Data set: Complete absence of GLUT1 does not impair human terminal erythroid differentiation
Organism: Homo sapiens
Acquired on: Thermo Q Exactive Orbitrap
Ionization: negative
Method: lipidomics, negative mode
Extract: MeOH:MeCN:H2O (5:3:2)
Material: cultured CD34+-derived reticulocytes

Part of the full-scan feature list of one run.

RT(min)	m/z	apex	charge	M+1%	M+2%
2.47	525.322	7.4e4	-	-	-
2.47	493.353	5.7e4	-	-	-
2.47	393.228	4.6e4	-	-	-
2.47	674.368	4.3e4	-	-	-
2.47	717.519	3.7e4	-	-	-
2.47	764.435	3.4e4	-	-	-
2.47	660.389	3.4e4	-	-	-
2.47	822.550	2.9e4	-	-	-
2.47	752.471	2.6e4	-	-	-
2.47	762.456	2.5e4	-	-	-
2.47	221.129	1.7e4	-	-	-
2.48	447.064	1.6e5	1	36	-
2.48	509.327	1.3e5	1	23	-
2.48	566.347	1.2e5	-	-	-
2.48	664.383	1.2e5	1	32	-
2.48	673.396	1.0e5	1	54	-
2.48	494.325	8.9e4	1	33	-
2.48	694.430	8.7e4	1	33	-
2.48	225.007	7.8e4	-	-	-
2.48	710.461	7.0e4	-	-	-
2.48	688.382	5.5e4	-	-	-
2.48	736.392	4.7e4	-	-	-
2.48	535.304	4.4e4	-	-	-
2.48	602.347	4.2e4	-	-	-
2.48	676.384	3.8e4	-	-	-
2.48	592.326	3.4e4	-	-	-
2.48	778.451	2.7e4	-	-	-
2.48	248.141	2.1e4	-	-	-
2.48	313.275	1.8e4	-	-	-
2.49	457.317	1.6e5	-	-	-
2.49	892.519	8.7e4	1	47	-
2.49	327.254	8.3e4	-	-	-
2.49	311.259	5.5e4	-	-	-
2.49	383.317	4.3e4	-	-	-
2.49	613.395	2.7e4	-	-	-
2.49	477.359	2.3e4	-	-	-
2.49	240.969	2.2e4	-	-	-
2.49	367.285	1.9e4	-	-	-
2.50	678.435	1.6e5	1	46	-
2.50	419.257	1.1e5	-	-	-
2.50	534.320	1.1e5	-	-	-
2.50	678.399	1.0e5	1	45	-
2.50	481.299	9.1e4	1	33	-
2.50	675.410	7.5e4	-	-	-
2.50	746.425	4.9e4	-	-	-
2.50	738.403	4.1e4	-	-	-
2.50	906.499	3.7e4	1	62	-
2.50	908.515	3.6e4	-	-	-
2.50	965.525	2.6e4	-	-	-
2.50	692.380	2.4e4	-	-	-
2.51	341.270	1.3e5	-	-	-
2.51	627.390	1.2e5	1	40	-
2.51	890.504	9.4e4	1	52	-
2.51	306.135	8.6e4	-	-	-
2.51	492.345	7.8e4	-	-	-
2.51	710.375	7.7e4	-	-	-
2.51	648.387	7.3e4	-	-	-
2.51	647.380	6.6e4	-	-	-
2.51	550.352	5.2e4	-	-	-
2.51	790.450	4.5e4	-	-	-
2.51	815.511	4.4e4	1	80	-
2.51	722.424	3.0e4	-	-	-
2.51	202.029	2.4e4	-	-	-
2.51	744.141	1.8e4	-	-	-
2.52	594.378	1.9e5	1	33	-
2.52	543.297	1.2e5	1	37	-
2.52	690.399	8.1e4	-	-	-
2.52	466.294	8.0e4	-	-	-
2.52	700.383	5.2e4	-	-	-
2.52	501.366	5.0e4	-	-	-
2.52	548.336	4.7e4	-	-	-
2.52	752.437	4.4e4	-	-	-
2.52	720.446	3.7e4	-	-	-
2.52	389.270	3.2e4	-	-	-
2.52	335.221	2.6e4	-	-	-
2.53	592.362	1.9e5	1	31	-
2.53	325.079	1.2e5	-	-	-
2.53	604.362	9.8e4	-	-	-
2.53	192.856	5.0e4	-	-	-
2.53	758.426	4.2e4	-	-	-
2.53	766.488	3.5e4	-	-	-
2.53	616.363	2.9e4	-	-	-
2.53	220.995	1.9e4	-	-	-
2.53	564.367	1.1e5	-	-	-
2.53	504.310	9.4e4	1	25	-
2.53	552.367	8.7e4	1	31	-
2.53	704.414	7.9e4	1	46	-
2.53	144.865	5.7e4	-	-	-
2.53	888.488	3.5e4	-	-	-
2.53	920.551	3.4e4	-	-	-
2.53	749.445	2.0e4	-	-	-
2.54	753.434	1.4e5	-	-	-
2.54	524.351	1.3e5	-	-	-
2.54	560.335	1.1e5	-	-	-
2.54	325.275	1.0e5	-	-	-
2.54	652.385	8.3e4	-	-	-
2.54	651.390	7.3e4	-	-	-
2.54	702.399	5.2e4	-	-	-
2.54	341.306	2.8e4	-	-	-
2.54	489.250	2.1e4	-	-	-
2.56	323.220	9.8e4	-	-	-
2.56	836.567	7.6e4	-	-	-
2.56	618.378	6.7e4	-	-	-
2.56	220.146	5.7e4	-	-	-
2.56	628.362	5.3e4	-	-	-
2.56	471.333	4.5e4	-	-	-
2.56	411.348	3.6e4	-	-	-
2.56	922.567	3.6e4	-	-	-
2.56	306.201	3.4e4	-	-	-
2.56	470.261	2.8e4	-	-	-
2.57	562.352	1.8e5	1	26	-
2.57	725.427	1.0e5	1	46	-
2.57	811.475	8.7e4	-	-	-
2.57	763.420	7.3e4	-	-	-
2.57	714.399	3.0e4	-	-	-
2.58	433.332	1.9e5	1	36	-
2.58	620.392	1.6e5	1	25	-
2.58	381.337	9.8e4	-	-	-
2.58	734.461	6.4e4	-	-	-
2.58	624.390	6.2e4	-	-	-
2.59	431.316	1.9e5	-	-	-
2.59	716.402	1.7e5	-	-	-
2.59	908.586	1.1e5	1	52	-
2.59	906.571	9.3e4	-	-	-
2.59	622.410	9.2e4	-	-	-
2.59	437.267	9.1e4	-	-	-
2.59	872.494	8.3e4	1	57	-
2.59	365.218	7.8e4	-	-	-
2.59	818.483	6.8e4	-	-	-
2.59	951.545	6.7e4	1	45	-
2.59	949.529	6.7e4	-	-	-
2.59	728.416	6.6e4	-	-	-
2.59	734.412	6.1e4	-	-	-
2.59	820.498	5.6e4	-	-	-
2.59	852.560	4.1e4	-	-	-
2.59	900.525	3.2e4	-	-	-
2.59	188.128	3.1e4	-	-	-
2.60	301.217	1.6e5	-	-	-
2.60	766.526	1.6e5	-	-	-
2.60	750.405	1.5e5	1	50	-
2.60	596.355	1.5e5	-	-	-
2.60	566.347	1.4e5	-	-	-
2.60	632.395	1.3e5	1	39	-
2.60	680.415	1.2e5	-	-	-
2.60	904.555	1.1e5	1	36	-
2.60	371.066	1.1e5	-	-	-
2.60	759.337	8.6e4	-	-	-
2.60	588.367	8.2e4	-	-	-
2.60	592.397	5.6e4	-	-	-
2.60	844.497	5.4e4	-	-	-
2.60	327.290	4.6e4	-	-	-
2.60	286.166	4.5e4	-	-	-
2.60	201.113	3.8e4	-	-	-
2.60	948.582	3.5e4	-	-	-
2.60	437.208	3.3e4	-	-	-
2.60	875.145	3.3e4	-	-	-
2.60	180.102	3.1e4	-	-	-
2.60	229.144	3.1e4	-	-	-
2.60	211.145	3.1e4	-	-	-
2.60	255.135	2.9e4	-	-	-
2.60	776.470	2.8e4	-	-	-
2.60	195.138	2.8e4	-	-	-
2.60	375.181	2.8e4	-	-	-
2.60	131.070	2.8e4	-	-	-
2.60	158.081	2.8e4	-	-	-
2.62	876.524	1.9e5	1	64	24
2.62	590.383	1.3e5	-	-	-
2.62	717.408	1.3e5	-	-	-
2.62	804.504	1.1e5	-	-	-
2.62	485.347	1.0e5	-	-	-
2.62	539.337	9.7e4	-	-	-
2.62	743.435	8.6e4	-	-	-
2.62	622.371	6.3e4	-	-	-
2.62	730.426	6.1e4	-	-	-
2.62	902.539	5.2e4	-	-	-
2.62	564.329	4.7e4	-	-	-
2.62	918.535	4.7e4	-	-	-
2.62	732.444	4.6e4	-	-	-
2.62	249.186	4.0e4	-	-	-
2.62	1027.163	3.9e4	-	-	-
2.62	226.994	3.9e4	-	-	-
2.62	506.247	3.6e4	-	-	-
2.62	183.004	3.3e4	-	-	-
2.62	301.145	3.3e4	-	-	-
2.62	212.129	3.1e4	-	-	-
2.62	313.239	3.0e4	-	-	-
2.62	168.988	2.9e4	-	-	-
2.62	237.113	2.7e4	-	-	-
2.64	579.349	1.7e5	-	-	-
2.64	864.561	1.6e5	1	62	-
2.64	608.394	1.5e5	-	-	-
2.64	570.343	1.2e5	-	-	-
2.64	744.445	8.3e4	-	-	-
2.64	417.192	5.0e4	-	-	-
2.64	525.358	4.8e4	-	-	-
2.64	889.564	4.4e4	-	-	-
2.64	215.009	3.2e4	-	-	-
2.65	489.343	2.0e5	-	-	-
2.65	708.445	1.2e5	1	42	-
2.65	604.362	8.7e4	-	-	-
2.66	850.580	1.7e5	-	-	-
2.66	880.592	1.3e5	1	49	-
2.66	412.343	8.1e4	-	-	-
2.66	805.508	7.3e4	-	-	-
2.66	506.325	7.0e4	-	-	-
2.66	216.124	3.4e4	-	-	-
2.66	173.881	3.2e4	-	-	-
2.66	171.019	3.0e4	-	-	-
2.66	211.170	2.9e4	-	-	-
2.67	499.364	1.3e5	-	-	-
2.67	933.535	1.3e5	1	56	-
2.67	787.518	1.1e5	-	-	-
2.67	828.503	1.0e5	-	-	-
2.67	243.953	7.9e4	-	-	-
2.67	219.875	7.3e4	-	-	-
2.67	656.396	7.1e4	-	-	-
2.67	646.410	6.8e4	-	-	-
2.67	664.421	6.7e4	-	-	-
2.67	831.523	6.4e4	-	-	-
2.67	790.523	6.2e4	-	-	-
2.67	800.472	6.1e4	-	-	-
2.67	676.418	5.8e4	-	-	-
2.67	184.097	5.6e4	-	-	-
2.67	846.513	5.6e4	-	-	-
2.67	704.451	4.8e4	-	-	-
2.67	774.493	4.6e4	-	-	-
2.67	519.296	4.3e4	-	-	-
2.67	644.393	4.2e4	-	-	-
2.67	172.097	3.0e4	-	-	-
2.67	170.832	3.0e4	-	-	-
2.67	153.066	2.7e4	-	-	-
2.67	163.839	2.7e4	-	-	-
2.69	397.244	2.0e5	-	-	-
2.69	217.878	1.9e5	-	-	-
2.69	802.488	1.7e5	-	-	-
2.69	166.086	1.7e5	-	-	-
2.69	209.948	1.6e5	-	-	-
2.69	566.383	1.3e5	1	43	-
2.69	884.529	1.2e5	-	-	-
2.69	669.458	1.2e5	-	-	-
2.69	580.361	1.2e5	-	-	-
2.69	722.462	1.1e5	-	-	-
2.69	144.865	1.1e5	-	-	-
2.69	271.227	1.0e5	-	-	-
2.69	419.239	1.0e5	-	-	-
2.69	935.550	9.7e4	-	-	-
2.69	140.071	8.2e4	-	-	-
2.69	407.265	8.0e4	-	-	-
2.69	848.528	7.8e4	-	-	-
2.69	532.340	7.0e4	-	-	-
2.69	148.075	6.9e4	-	-	-
2.69	144.065	6.9e4	-	-	-
2.69	365.164	6.9e4	-	-	-
2.69	772.479	6.8e4	-	-	-
2.69	907.573	6.7e4	-	-	-
2.69	811.497	6.6e4	-	-	-
2.69	826.488	6.1e4	-	-	-
2.69	183.138	6.1e4	-	-	-
2.69	611.395	5.0e4	-	-	-
2.69	127.086	4.2e4	-	-	-
2.69	141.091	4.0e4	-	-	-
2.69	160.978	3.7e4	-	-	-
2.69	152.071	2.9e4	-	-	-
2.71	865.511	1.8e5	-	-	-
2.71	891.580	9.1e4	-	-	-
2.71	247.892	7.7e4	-	-	-
2.71	578.382	5.6e4	-	-	-
2.71	775.560	5.4e4	-	-	-
2.71	273.135	3.4e4	-	-	-
2.71	207.138	3.2e4	-	-	-
2.71	190.098	2.9e4	-	-	-
2.71	161.044	2.7e4	-	-	-
2.72	929.580	1.6e5	1	48	-
2.72	620.393	1.4e5	-	-	-
2.72	888.561	1.4e5	1	48	-
2.72	299.026	6.5e4	-	-	-
2.72	415.307	6.1e4	-	-	-
2.72	789.513	4.1e4	-	-	-
2.72	804.539	3.8e4	-	-	-
2.72	978.627	3.5e4	-	-	-
2.72	829.507	3.4e4	-	-	-
2.74	495.369	1.3e5	-	-	-
2.74	886.545	1.1e5	-	-	-
2.74	917.541	9.4e4	-	-	-
2.74	950.597	8.6e4	1	46	-
2.74	205.636	8.6e4	-	-	-
2.74	611.544	5.3e4	-	-	-
2.74	417.338	4.1e4	-	-	-
2.74	606.411	3.8e4	-	-	-
2.74	258.900	3.3e4	-	-	-
2.75	477.358	1.9e5	1	35	-
2.75	890.576	1.5e5	-	-	-
2.75	431.316	7.4e4	-	-	-
2.75	834.550	7.0e4	-	-	-
2.75	515.374	6.6e4	-	-	-
2.75	624.425	5.7e4	-	-	-
2.75	933.590	5.4e4	-	-	-
2.75	938.626	4.8e4	-	-	-
2.75	882.513	3.3e4	-	-	-
2.75	247.170	3.2e4	-	-	-
2.75	908.585	3.1e4	-	-	-
2.75	489.249	2.9e4	-	-	-
2.75	255.135	2.2e4	-	-	-
2.75	634.409	1.0e5	1	31	-
2.75	774.443	8.8e4	-	-	-
2.75	888.512	8.8e4	1	62	-
2.75	788.508	8.7e4	-	-	-
2.75	599.359	8.6e4	-	-	-
2.75	825.515	8.4e4	-	-	-
2.75	648.425	7.6e4	-	-	-
2.75	938.528	6.4e4	-	-	-
2.75	367.322	3.2e4	-	-	-
2.75	912.561	2.5e4	-	-	-
2.75	221.081	2.1e4	-	-	-
2.76	523.343	1.3e5	1	47	-
2.76	303.233	1.1e5	1	21	-
2.76	849.516	1.0e5	-	-	-
2.76	784.477	7.6e4	1	43	-
2.76	353.306	6.8e4	-	-	-
2.76	830.556	6.6e4	-	-	-
2.76	912.512	5.3e4	1	62	-
2.76	893.543	4.8e4	-	-	-
2.76	770.398	4.6e4	1	47	-
2.76	923.506	3.8e4	-	-	-
2.76	1035.515	3.1e4	-	-	-
2.77	934.603	1.3e5	1	48	-
2.77	932.587	8.6e4	-	-	-
2.77	490.252	6.7e4	-	-	-
2.77	413.306	6.6e4	-	-	-
2.77	473.306	6.2e4	-	-	-
2.77	818.519	5.4e4	-	-	-
2.77	820.568	4.8e4	-	-	-
2.77	897.580	4.8e4	-	-	-
2.77	976.612	4.7e4	-	-	-
2.77	613.448	4.3e4	-	-	-
2.77	453.395	3.5e4	-	-	-
2.77	660.425	3.1e4	-	-	-
2.77	549.416	3.1e4	-	-	-
2.77	1009.497	1.9e4	-	-	-
2.77	298.247	1.8e4	-	-	-
2.78	399.097	1.8e5	1	29	-
2.78	243.124	9.0e4	-	-	-
2.78	919.557	3.6e4	-	-	-
2.78	1026.164	3.4e4	-	-	-
2.78	443.123	2.7e4	-	-	-
2.79	495.315	5.5e4	-	-	-
2.79	355.322	4.3e4	-	-	-
2.79	835.554	2.8e4	-	-	-
2.79	776.510	2.5e4	-	-	-
2.79	878.571	2.4e4	-	-	-
2.79	138.055	2.3e4	-	-	-
2.79	212.104	2.3e4	-	-	-
2.79	610.409	2.0e5	1	33	-
2.79	832.534	1.2e5	-	-	-
2.79	423.384	9.9e4	1	39	-
2.79	351.252	9.4e4	-	-	-
2.79	810.493	5.5e4	-	-	-
2.79	618.414	5.5e4	-	-	-
2.79	383.353	3.7e4	-	-	-
2.79	490.754	3.2e4	-	-	-
2.79	166.993	2.8e4	-	-	-
2.79	968.195	1.9e4	-	-	-
2.80	467.286	8.5e4	-	-	-
2.80	860.566	7.5e4	1	52	-
2.80	461.116	7.2e4	-	-	-
2.80	704.452	6.7e4	-	-	-
2.80	803.492	5.6e4	-	-	-
2.80	858.551	3.4e4	-	-	-
2.80	798.493	3.2e4	-	-	-
2.80	792.538	3.1e4	-	-	-
2.81	415.322	1.8e5	1	30	-
2.81	830.519	1.3e5	-	-	-
2.81	666.436	1.0e5	1	33	-
2.81	475.343	8.5e4	-	-	-
2.81	386.328	3.3e4	-	-	-
2.81	973.521	3.0e4	-	-	-
2.81	1027.163	2.9e4	-	-	-
2.81	288.182	2.3e4	-	-	-
2.82	341.306	4.5e4	-	-	-
2.82	419.353	4.4e4	-	-	-
2.82	636.425	4.2e4	-	-	-
2.82	918.542	3.6e4	-	-	-
2.82	486.257	2.5e4	-	-	-
2.82	816.503	2.4e4	-	-	-
2.82	228.124	2.1e4	-	-	-
2.82	173.081	2.1e4	-	-	-
2.82	437.400	2.0e4	-	-	-
2.83	559.346	1.8e5	1	35	-
2.83	809.522	1.1e5	-	-	-
2.83	840.503	8.1e4	1	53	-
2.83	774.529	5.3e4	-	-	-
2.83	872.521	4.7e4	-	-	-
2.83	768.483	4.6e4	-	-	-
2.83	800.508	4.2e4	-	-	-
2.83	811.532	3.5e4	-	-	-
2.83	159.065	3.1e4	-	-	-
2.83	306.077	2.5e4	-	-	-
2.83	896.567	2.0e4	-	-	-
2.83	241.056	1.8e4	-	-	-
2.83	441.250	1.4e5	1	28	-
